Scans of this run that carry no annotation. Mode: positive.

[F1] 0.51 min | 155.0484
x = [155.0481,70.0138,127.0481,82.0171,84.9928,99.0480,78.9733,90.9016,150.9342,115.0461,72.8860,83.0233,110.0179,132.9232]
abundance = [1000,655,415,375,92,75,68,67,63,49,48,46,42,41]

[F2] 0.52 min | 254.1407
x = [195.0857,167.0870,125.0322,196.0891,254.1418,98.0159,98.9314,116.9460,194.1016,134.9601,150.9350,110.0294,120.0411,152.9725]
abundance = [1000,251,198,100,82,80,74,56,52,46,43,43,32,24]

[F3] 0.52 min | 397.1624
x = [229.0953,70.0141,209.0666,132.0282,167.0513,226.0947,139.0512,127.0487,155.0483,169.0298,129.0636,266.0934,283.1245,238.0980]
abundance = [1000,548,374,344,302,249,243,241,177,166,148,146,131,126]

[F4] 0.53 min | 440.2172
x = [440.2191,255.1261,70.0137,155.0482,175.0888,158.0600,140.0461,115.0470,312.1537,256.1274,229.0945,212.1144,127.0489,116.0293]
abundance = [1000,430,163,103,97,92,60,59,55,54,50,47,46,45]

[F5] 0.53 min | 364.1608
x = [211.0833,136.0254,329.1443,70.0137,137.0282,110.0303,96.9845,221.0792,343.0475,229.0941,86.0122,156.0448,171.0457,197.0757]
abundance = [1000,348,280,236,226,224,216,216,201,188,184,177,166,163]

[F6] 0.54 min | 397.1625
x = [229.0952,70.0138,132.0288,209.0676,127.0485,167.0509,141.0295,155.0490,129.0651,169.0301,266.0954,139.0493,86.0134,211.0833]
abundance = [1000,974,510,315,281,273,230,221,197,192,192,184,172,161]

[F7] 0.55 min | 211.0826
x = [211.0828,114.0142,98.0156,70.0137,86.0127,146.0249,152.0395,67.9982,104.9912,91.0084,136.0371,125.0346,167.0849,120.0062]
abundance = [1000,668,614,207,194,67,57,54,54,44,41,38,35,34]

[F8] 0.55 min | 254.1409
x = [195.0858,167.0863,125.0325,254.1413,196.0897,98.0160,98.9316,194.1019,197.1021,110.0305,150.9347,116.9456,134.9599,136.0248]
abundance = [1000,274,209,132,125,112,76,59,58,57,55,50,46,42]

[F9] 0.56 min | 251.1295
x = [110.0298,195.0857,178.1043,251.1302,167.0867,125.0331,223.1324,136.0254,98.0163,166.0289,83.0126,82.0042,234.1025,95.0167]
abundance = [1000,700,307,306,191,133,89,89,70,66,59,58,54,52]

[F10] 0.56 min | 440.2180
x = [440.2184,255.1245,70.0138,116.0305,127.0489,155.0483,158.0596,175.0903,140.0440,115.0468,212.1163,213.1008,129.0661,229.0940]
abundance = [1000,333,171,106,104,96,85,81,64,60,55,51,45,45]

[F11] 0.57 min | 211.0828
x = [211.0834,114.0145,98.0158,86.0131,70.0140,67.9973,110.0304,115.0175,146.0249,134.0232,148.9388,150.9362,123.0526,170.0439]
abundance = [1000,954,760,337,303,84,63,57,57,50,39,31,30,30]

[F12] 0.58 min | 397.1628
x = [229.0952,70.0143,132.0288,155.0483,209.0679,127.0491,141.0292,183.0469,83.9964,230.0975,211.0848,110.0306,139.0511,226.0973]
abundance = [1000,651,374,264,246,231,166,161,158,133,128,126,120,120]

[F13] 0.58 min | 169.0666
x = [70.0139,169.0667,98.0160,109.9929,96.0359,141.0679,71.9933,150.0188,104.0161,124.0388,167.0234,80.9954,151.0526,123.0540]
abundance = [1000,909,419,302,270,215,148,132,127,117,108,106,103,99]

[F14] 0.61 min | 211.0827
x = [211.0830,114.0146,98.0161,86.0134,70.0142,99.0197,115.0203,110.0292,83.9977,146.0243,209.1005,150.9372,67.9975,168.0247]
abundance = [1000,878,624,338,118,75,46,42,39,38,36,35,35,30]

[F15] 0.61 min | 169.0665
x = [70.0139,169.0665,71.9939,98.0157,96.0359,109.9935,141.0680,133.0375,167.0259,134.0318,121.0417,124.0390,123.0513,154.0392]
abundance = [1000,765,416,416,354,327,275,129,120,109,108,107,95,95]

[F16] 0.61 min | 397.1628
x = [229.0952,70.0140,132.0284,155.0485,127.0491,169.0297,141.0297,183.0476,266.0949,230.1002,110.0308,116.0312,152.0159,295.0422]
abundance = [1000,660,536,295,250,211,195,183,172,151,147,140,123,102]

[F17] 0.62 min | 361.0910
x = [136.0254,96.9846,110.0299,137.0091,137.0281,163.0425,70.0147,86.0133,104.9914,129.0658,84.0339,149.0398,97.9873,250.0742]
abundance = [1000,529,144,123,79,77,60,58,56,55,49,48,40,40]

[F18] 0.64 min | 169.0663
x = [70.0136,169.0677,98.0163,96.0367,71.9937,141.0654,109.9941,79.0063,124.0375,154.0403,123.0523,134.0193,121.0432,167.0474]
abundance = [1000,657,346,219,121,103,91,83,83,83,74,69,65,65]

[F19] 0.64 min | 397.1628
x = [229.0949,70.0137,132.0283,127.0486,155.0485,183.0481,141.0304,169.0299,266.0962,152.0156,173.0622,238.0959,230.0990,110.0282]
abundance = [1000,738,499,383,342,205,195,194,160,150,125,113,104,96]

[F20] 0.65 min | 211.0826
x = [211.0831,114.0142,98.0154,70.0136,86.0128,148.9424,86.0487,110.0299,67.9986,164.0912,115.0197,209.1044,120.0398,109.0327]
abundance = [1000,852,642,280,223,55,49,48,43,41,38,37,35,34]

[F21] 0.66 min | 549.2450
x = [229.0956,513.7250,549.2469,399.1778,514.2263,86.0133,399.6653,155.0484,230.0973,157.0642,448.1914,70.0136,132.0283,185.0645]
abundance = [1000,394,336,305,267,206,192,172,169,166,161,157,138,131]

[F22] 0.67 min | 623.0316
x = [623.0322,540.0026,477.9851,558.0162,475.9872,393.9611,455.9843,413.9668,415.9634,541.0054,331.9396,289.9252,457.9789,353.9455]
abundance = [1000,783,302,258,170,141,120,92,88,85,74,60,59,45]

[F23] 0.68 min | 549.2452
x = [229.0952,513.7266,549.2463,514.2272,399.1818,399.6630,155.0485,157.0643,230.1006,448.1897,86.0136,171.0451,127.0489,185.0633]
abundance = [1000,475,413,320,237,222,208,200,199,181,161,152,143,115]

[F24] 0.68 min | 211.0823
x = [211.0832,114.0150,98.0157,86.0126,70.0135,110.0208,127.0466,109.0347,120.0421,151.0502,104.9900,132.9209,124.0344,86.0482]
abundance = [1000,638,451,346,192,147,103,85,79,79,73,70,64,63]

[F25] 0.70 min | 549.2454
x = [229.0956,513.7258,549.2424,399.1774,448.1908,514.2288,70.0142,171.0462,185.0640,399.6651,157.0628,230.0972,86.0130,155.0479]
abundance = [1000,437,409,288,240,202,194,189,183,178,155,146,145,145]

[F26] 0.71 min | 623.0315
x = [623.0319,540.0023,477.9833,558.0146,475.9861,455.9801,393.9597,413.9698,415.9633,541.0054,331.9413,351.9483,289.9265,457.9798]
abundance = [1000,719,268,244,145,125,119,99,90,85,63,49,45,37]

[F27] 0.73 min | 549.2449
x = [229.0952,549.2445,513.7236,514.2269,155.0481,399.1779,157.0642,70.0135,171.0460,448.1922,399.6636,127.0479,230.0970,86.0131]
abundance = [1000,362,334,259,246,241,224,215,210,175,168,165,160,153]

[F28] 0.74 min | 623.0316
x = [623.0320,540.0031,477.9847,558.0141,393.9593,475.9891,455.9800,415.9641,541.0052,413.9686,331.9405,351.9492,478.9827,289.9253]
abundance = [1000,791,284,283,153,144,123,102,89,85,70,50,40,36]

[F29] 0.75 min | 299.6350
x = [152.0226,197.0760,116.9459,116.0299,173.0613,70.0145,194.9741,84.0336,129.0652,153.0252,270.1251,98.9321,110.0299,176.9593]
abundance = [1000,202,193,190,184,183,138,130,126,122,117,92,90,87]

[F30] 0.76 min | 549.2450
x = [229.0948,549.2484,513.7251,399.1786,70.0138,155.0484,86.0137,399.6659,514.2263,157.0653,127.0494,448.1943,132.0286,171.0452]
abundance = [1000,381,376,337,231,226,210,195,190,182,179,174,159,133]

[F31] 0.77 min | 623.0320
x = [623.0325,540.0037,477.9846,558.0137,475.9879,393.9609,455.9821,413.9681,415.9629,541.0051,331.9413,351.9492,457.9769,291.9225]
abundance = [1000,728,305,275,159,154,135,108,96,91,61,53,42,38]

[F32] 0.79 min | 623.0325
x = [623.0319,540.0031,477.9835,558.0143,475.9890,393.9610,455.9809,413.9680,415.9624,541.0079,331.9405,289.9269,351.9466,333.9371]
abundance = [1000,920,353,330,209,182,165,120,110,101,95,62,60,40]

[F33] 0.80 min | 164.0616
x = [164.0615,151.9992,121.0119,122.0193,149.0351,162.0458,148.0271,120.0039,118.9947,138.9816,123.0281,137.0454,120.9684,108.0012]
abundance = [1000,422,261,196,172,150,94,82,74,58,54,48,44,43]

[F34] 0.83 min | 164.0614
x = [164.0618,151.9994,121.0121,122.0201,149.0352,162.0445,120.0034,118.9946,108.0008,148.0264,123.0297,137.0437,153.0035,138.9803]
abundance = [1000,310,202,176,143,86,62,56,52,51,47,34,29,29]

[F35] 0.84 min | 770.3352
x = [770.3348,229.0958,767.3690,542.2179,414.1544,485.1941,286.1191,155.0497,768.3705,467.1841,543.2153,621.2683,127.0498,457.2050]
abundance = [1000,565,209,199,187,184,163,151,114,84,82,79,77,77]

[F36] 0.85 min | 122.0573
x = [105.0274,103.0111,79.0050,105.0020,95.0037,106.0313,76.9891,104.0161,80.9857,77.9953,96.0117]
abundance = [1000,618,289,282,209,130,115,109,45,14,13]

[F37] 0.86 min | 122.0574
x = [105.0272,103.0115,79.0054,105.0022,106.0310,95.0048,76.9897,104.0174,80.0094,80.9854,106.0063]
abundance = [1000,560,363,194,154,135,89,65,62,32,23]

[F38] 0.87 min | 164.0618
x = [164.0621,151.9996,121.0113,162.0452,122.0182,149.0350,123.0273,138.9838,140.9807,120.0036,118.9929,108.0044,137.0461,148.0304]
abundance = [1000,343,300,190,146,134,126,119,103,94,93,79,72,67]

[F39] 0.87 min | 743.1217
x = [622.0291,122.0577,623.0332,105.0276,740.3309,398.1943,540.0040,741.3475,624.0362,123.0607,477.9870,558.0167,106.0302,244.1055]
abundance = [1000,202,161,147,37,35,26,26,21,14,14,13,13,11]

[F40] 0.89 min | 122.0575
x = [105.0274,103.0112,79.0058,105.0018,106.0317,76.9896,80.9853,104.0177,95.0047,80.0097,106.0052,96.0089,77.9948]
abundance = [1000,822,363,352,165,96,73,73,72,44,37,35,24]

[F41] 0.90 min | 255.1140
x = [148.0777,150.9344,98.9307,175.0929,134.9598,132.9205,173.9545,116.9455,149.0796,158.0651,133.0522,84.0333,120.0416,134.0598]
abundance = [1000,276,241,190,151,141,128,124,114,109,109,102,92,74]

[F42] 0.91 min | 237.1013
x = [98.9309,116.9460,134.9596,150.9355,152.9743,132.9218,148.0777,120.0396,194.9717,132.0421,212.9870,130.0273,168.9478,90.9014]
abundance = [1000,689,592,539,255,224,173,165,128,87,78,71,70,63]

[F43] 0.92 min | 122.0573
x = [105.0275,103.0108,79.0045,105.0011,95.0052,76.9887,106.0319,104.0151,106.0070,80.9845,80.0094]
abundance = [1000,740,363,184,170,130,97,86,44,43,36]

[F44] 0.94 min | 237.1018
x = [98.9308,116.9455,134.9602,152.9741,150.9347,120.0415,148.0771,132.9216,194.9746,212.9868,123.0172,84.0358,146.0634,134.0589]
abundance = [1000,646,463,384,324,282,245,239,204,122,90,62,59,58]

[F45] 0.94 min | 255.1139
x = [148.0779,150.9353,175.0945,98.9315,132.9216,173.9552,116.9463,84.0342,134.9595,194.9737,158.0635,146.0606,168.9474,149.0809]
abundance = [1000,332,289,271,196,181,171,171,127,106,102,100,97,89]

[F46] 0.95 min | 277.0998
x = [136.0392,98.9311,107.0072,116.9457,134.9603,152.9729,120.0415,150.9348,259.1233,119.0101,91.0081,70.0136,86.0130,175.0574]
abundance = [1000,536,438,382,299,254,211,208,181,156,138,134,125,106]

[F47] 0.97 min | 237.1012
x = [98.9317,116.9457,134.9602,150.9349,120.0415,152.9738,194.9739,132.9216,148.0776,212.9867,176.9624,175.0925,168.9492,132.0447]
abundance = [1000,754,534,264,240,214,202,190,146,102,95,65,58,55]

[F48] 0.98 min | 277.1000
x = [136.0392,98.9312,107.0068,116.9462,120.0419,134.9592,150.9362,175.0561,125.0317,170.0394,152.9728,91.0088,119.0084,70.0135]
abundance = [1000,549,537,420,238,226,194,175,146,135,127,109,102,99]

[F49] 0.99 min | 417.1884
x = [132.0291,86.0493,173.0253,171.0445,86.0137,247.0919,129.0664,145.0273,143.0458,155.0496,132.0645,110.0284,258.1271,214.0987]
abundance = [1000,530,351,307,284,242,224,203,177,175,134,132,128,124]

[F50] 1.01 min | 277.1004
x = [136.0391,107.0075,98.9307,116.9462,134.9598,170.0381,152.9737,91.0081,120.0410,119.0090,171.0443,115.0473,86.0503,86.0134]
abundance = [1000,509,428,346,287,222,221,198,177,173,156,135,126,125]

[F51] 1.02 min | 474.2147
x = [189.0589,86.0131,86.0492,173.0272,190.0613,171.0457,145.0253,110.0296,258.1230,132.0277,127.0472,155.0450,187.0826,143.0449]
abundance = [1000,139,109,75,69,57,47,46,40,35,34,28,25,22]

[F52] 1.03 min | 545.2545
x = [189.0594,329.1680,244.0717,432.1664,86.0133,190.0616,337.0909,187.0424,545.2518,141.0298,171.0453,330.1748,242.0907,311.1545]
abundance = [1000,436,307,171,148,134,130,128,90,88,83,80,78,78]

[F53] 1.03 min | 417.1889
x = [132.0289,86.0493,86.0130,171.0455,173.0266,145.0261,127.0478,247.0883,129.0663,110.0290,127.0137,245.1287,189.0569,84.0325]
abundance = [1000,396,338,254,253,225,150,138,133,133,120,117,116,105]

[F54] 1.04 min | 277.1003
x = [136.0398,107.0075,98.9312,134.9598,116.9458,86.0127,114.0143,170.0370,119.0104,171.0461,91.0086,116.0304,115.0464,277.1015]
abundance = [1000,635,368,230,219,166,164,159,154,143,141,130,128,122]

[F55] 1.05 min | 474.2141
x = [189.0595,86.0129,86.0495,190.0634,173.0256,171.0454,145.0258,110.0301,258.1259,315.1523,143.0458,286.1212,155.0479,132.0276]
abundance = [1000,165,114,68,65,54,39,29,27,20,19,18,17,14]

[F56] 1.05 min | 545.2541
x = [189.0590,329.1694,244.0719,86.0129,545.2536,432.1648,258.1243,357.1645,242.0930,255.1156,190.0626,171.0470,187.0425,311.1556]
abundance = [1000,503,248,177,162,126,104,103,98,97,82,78,76,70]

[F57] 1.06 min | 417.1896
x = [132.0285,86.0500,173.0259,171.0463,155.0497,145.0256,143.0449,86.0133,127.0487,262.1219,84.0334,337.0935,143.0812,240.1154]
abundance = [1000,838,351,349,248,228,184,182,177,156,155,130,114,114]

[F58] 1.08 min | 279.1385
x = [136.0394,86.0492,98.9314,107.0073,277.1008,116.0309,120.0414,116.9453,134.9613,197.0767,171.0451,194.9871,170.0373,114.0147]
abundance = [1000,383,372,359,260,256,254,239,212,195,185,171,167,159]

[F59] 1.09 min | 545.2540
x = [189.0585,329.1681,244.0721,190.0604,432.1657,86.0131,187.0428,545.2573,86.0494,357.1631,330.1695,286.1230,311.1550,216.0724]
abundance = [1000,554,216,120,120,101,94,92,80,78,73,70,69,59]

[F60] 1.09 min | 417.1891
x = [132.0291,86.0493,86.0130,173.0247,171.0464,145.0265,143.0456,127.0498,129.0652,247.0958,143.0818,139.0526,155.0454,84.0332]
abundance = [1000,498,372,370,354,281,211,156,154,143,130,113,101,100]

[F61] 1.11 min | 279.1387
x = [136.0397,107.0068,86.0496,116.9463,98.9315,277.1005,116.0302,134.9600,120.0414,171.0453,112.0461,197.0760,194.9901,115.0456]
abundance = [1000,415,353,350,326,280,279,266,259,243,236,195,183,180]

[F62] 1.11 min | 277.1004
x = [136.0395,107.0068,98.9315,116.9463,134.9603,116.0305,86.0498,170.0369,114.0142,150.9347,152.9736,171.0456,112.0465,70.0138]
abundance = [1000,563,452,311,260,247,211,197,161,159,157,154,146,143]

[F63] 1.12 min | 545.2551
x = [189.0588,329.1689,244.0721,86.0125,190.0603,311.1543,357.1632,187.0439,258.1242,330.1699,216.0739,545.2544,432.1690,255.1117]
abundance = [1000,408,205,118,105,100,98,91,82,70,70,68,68,66]

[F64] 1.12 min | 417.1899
x = [132.0285,86.0504,173.0244,86.0137,171.0448,145.0268,209.0656,239.0701,245.1275,167.0509,143.0468,133.0324,129.0648,139.0514]
abundance = [1000,567,363,327,267,232,141,117,110,106,99,93,87,76]

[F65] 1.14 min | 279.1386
x = [136.0396,86.0493,98.9317,116.9457,116.0306,107.0077,197.0772,112.0458,134.9603,194.9900,277.0996,255.1253,115.0459,152.9738]
abundance = [1000,703,519,470,438,428,350,309,307,271,267,261,259,234]

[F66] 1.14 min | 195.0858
x = [150.9349,98.0159,195.0855,132.9215,70.0135,168.9479,72.8861,90.9029,173.9569,70.9064,138.0311,99.0198,142.9204,108.9169]
abundance = [1000,991,549,455,387,179,171,165,125,108,88,71,64,58]

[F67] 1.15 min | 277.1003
x = [98.9316,136.0393,107.0073,116.9460,134.9596,112.0453,70.0138,86.0493,116.0306,197.0783,232.1188,152.9736,140.0459,171.0471]
abundance = [1000,977,803,667,507,360,357,344,324,276,257,255,254,237]

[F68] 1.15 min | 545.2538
x = [189.0586,329.1683,244.0703,86.0500,311.1561,190.0616,187.0424,545.2554,86.0125,258.1265,286.1208,216.0739,330.1720,171.0451]
abundance = [1000,429,239,90,84,80,76,74,74,72,69,60,53,51]

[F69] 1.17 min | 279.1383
x = [86.0497,136.0394,98.9312,116.9467,116.0305,134.9600,112.0454,197.0760,152.9728,194.9903,115.0464,145.0258,70.0143,107.0070]
abundance = [1000,863,768,576,552,542,478,460,402,382,373,340,336,300]

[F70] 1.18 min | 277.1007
x = [98.9312,116.9453,136.0390,86.0496,116.0300,107.0070,134.9604,197.0762,115.0459,152.9735,150.9368,112.0450,70.0145,140.0468]
abundance = [1000,922,797,625,601,572,570,496,414,401,347,346,337,316]

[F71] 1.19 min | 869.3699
x = [869.3696,697.2814,155.0479,173.0610,396.1776,127.0479,511.2094,679.2695,698.2906,715.2948,368.1779,474.1812,851.3646,568.2332]
abundance = [1000,312,214,149,147,134,105,105,105,93,79,59,53,52]

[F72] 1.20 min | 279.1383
x = [86.0496,98.9318,136.0395,116.0302,116.9460,197.0769,255.1232,134.9593,112.0456,194.9897,115.0461,232.1176,145.0267,70.0144]
abundance = [1000,756,678,603,594,443,394,383,357,347,346,342,315,303]

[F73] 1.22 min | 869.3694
x = [869.3687,697.2792,127.0485,396.1787,698.2834,715.2939,155.0486,173.0611,679.2657,568.2289,543.1991,357.1220,474.1715,511.2118]
abundance = [1000,400,199,176,156,154,149,142,96,92,87,84,76,65]

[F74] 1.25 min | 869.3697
x = [869.3694,697.2808,173.0614,396.1787,155.0482,698.2813,715.2983,127.0488,568.2369,679.2717,511.2154,454.1818,812.3483,268.1093]
abundance = [1000,326,170,169,119,118,84,68,63,63,51,48,48,45]

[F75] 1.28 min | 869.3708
x = [869.3685,697.2819,155.0475,173.0611,698.2842,396.1797,127.0498,715.2936,851.3566,568.2354,325.1385,543.2029,716.2996,679.2688]
abundance = [1000,417,150,147,126,92,76,75,72,59,52,52,51,48]

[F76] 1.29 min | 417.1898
x = [132.0287,86.0493,145.0261,173.0250,86.0126,258.1248,133.0311,240.1122,245.1269,87.0538,143.0820,127.0113,110.0271,171.0450]
abundance = [1000,528,284,234,107,66,55,51,45,44,43,40,37,24]

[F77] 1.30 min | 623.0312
x = [623.0317,540.0031,477.9835,558.0141,475.9872,393.9610,455.9803,415.9631,413.9673,541.0044,331.9379,351.9470]
abundance = [1000,796,327,257,155,144,128,105,96,92,75,67]

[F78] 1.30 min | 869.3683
x = [869.3696,697.2838,155.0499,127.0481,396.1786,173.0625,698.2837,679.2772,511.2106,715.3008,268.1130,680.2741,474.1737,368.1815]
abundance = [1000,380,181,160,149,138,96,95,93,86,83,76,71,59]

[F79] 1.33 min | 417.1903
x = [132.0282,86.0498,173.0259,145.0266,86.0130,258.1252,245.1281,99.9949,133.0319,149.0248,143.0830,171.0453,127.0133,174.0288]
abundance = [1000,584,244,238,138,61,57,48,47,37,34,26,26,24]

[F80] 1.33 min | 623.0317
x = [623.0323,540.0038,477.9830,558.0146,475.9880,393.9601,415.9635,455.9819,413.9674,331.9403,541.0059,457.9759,351.9475,289.9260]
abundance = [1000,824,273,257,148,144,121,116,114,80,72,52,49,47]

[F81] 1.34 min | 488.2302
x = [329.1674,201.0970,286.1223,132.0282,229.0952,187.0439,244.0722,189.0596,143.0831,86.0495,173.0253,255.1149,357.1691,330.1670]
abundance = [1000,955,852,747,583,521,483,413,254,244,218,215,159,158]

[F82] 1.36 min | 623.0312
x = [623.0321,540.0032,477.9843,558.0147,475.9884,393.9605,455.9799,415.9656,541.0048,413.9697,331.9391,351.9482,457.9806,289.9248]
abundance = [1000,733,278,267,142,141,124,100,81,79,60,57,38,37]

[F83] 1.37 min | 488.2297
x = [201.0968,329.1677,132.0282,286.1222,244.0719,187.0438,229.0976,255.1150,86.0496,357.1679,189.0604,171.0435,311.1555,287.1244]
abundance = [1000,892,800,592,413,332,307,304,234,203,185,153,149,140]

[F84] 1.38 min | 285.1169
x = [110.0297,120.0409,212.0923,285.1166,257.1189,141.0655,111.0319,92.9996,166.0303,169.0678,70.0141,82.0043,83.0123,98.9317]
abundance = [1000,471,253,203,151,117,105,85,82,80,73,72,72,70]

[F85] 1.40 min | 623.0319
x = [623.0322,540.0029,477.9832,558.0139,475.9883,393.9619,455.9802,415.9653,413.9690,541.0062,331.9395,351.9495,559.0143,289.9249]
abundance = [1000,779,286,282,149,129,120,104,87,81,73,53,37,35]

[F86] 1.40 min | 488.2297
x = [132.0287,329.1691,201.0964,286.1233,229.0955,244.0706,86.0486,357.1663,189.0590,187.0435,141.0295,240.1142,287.1241,258.1242]
abundance = [1000,828,783,736,505,426,234,225,207,188,183,180,175,170]

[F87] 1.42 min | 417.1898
x = [132.0282,86.0493,145.0260,173.0254,86.0137,258.1248,133.0318,87.0533,143.0828,286.1231,99.9959,146.0281,127.9961,127.0128]
abundance = [1000,467,266,262,155,79,59,46,39,31,30,30,29,29]

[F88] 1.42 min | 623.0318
x = [623.0321,540.0026,477.9838,558.0143,393.9614,455.9816,475.9880,415.9644,413.9678,541.0054,331.9392,351.9470,457.9777,395.9561]
abundance = [1000,803,337,295,150,147,135,116,115,102,78,72,42,42]

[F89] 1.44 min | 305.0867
x = [245.1066,217.1101,185.0415,120.0407,98.0157,175.0563,200.0801,197.0434,91.0076,159.0633,246.1107,70.0138,172.0786,146.0270]
abundance = [1000,455,365,326,193,169,152,132,118,105,103,99,99,98]

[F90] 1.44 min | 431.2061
x = [132.0283,187.0427,86.0493,130.0128,143.0836,183.0489,149.0243,86.0140,127.0489,169.0317,167.0527,133.0336,139.0515,171.0830]
abundance = [1000,728,469,334,216,200,167,161,159,140,123,115,106,102]

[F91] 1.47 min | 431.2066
x = [132.0283,187.0434,86.0496,130.0129,169.0319,86.0140,155.0475,143.0812,139.0523,183.0426,141.0314,167.0539,149.0222,133.0322]
abundance = [1000,873,589,284,262,220,214,213,177,171,145,127,107,104]

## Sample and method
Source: Photobacterium galatheae
MS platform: impact HD
Study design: Four DSMZ bacterial strains were cultured in four DSMZ media at two temperatures and extracted with methanol or water by C18 SPE. The exometabolome was profiled by LC-MS/MS to validate the predicted ngercheumicin nonribosomal peptide cluster of Photobacterium galatheae.
Extract: methanol
Setting: growth temperature 30 C
Medium: DSMZ medium 514
Strain: DSM 100496
Dataset: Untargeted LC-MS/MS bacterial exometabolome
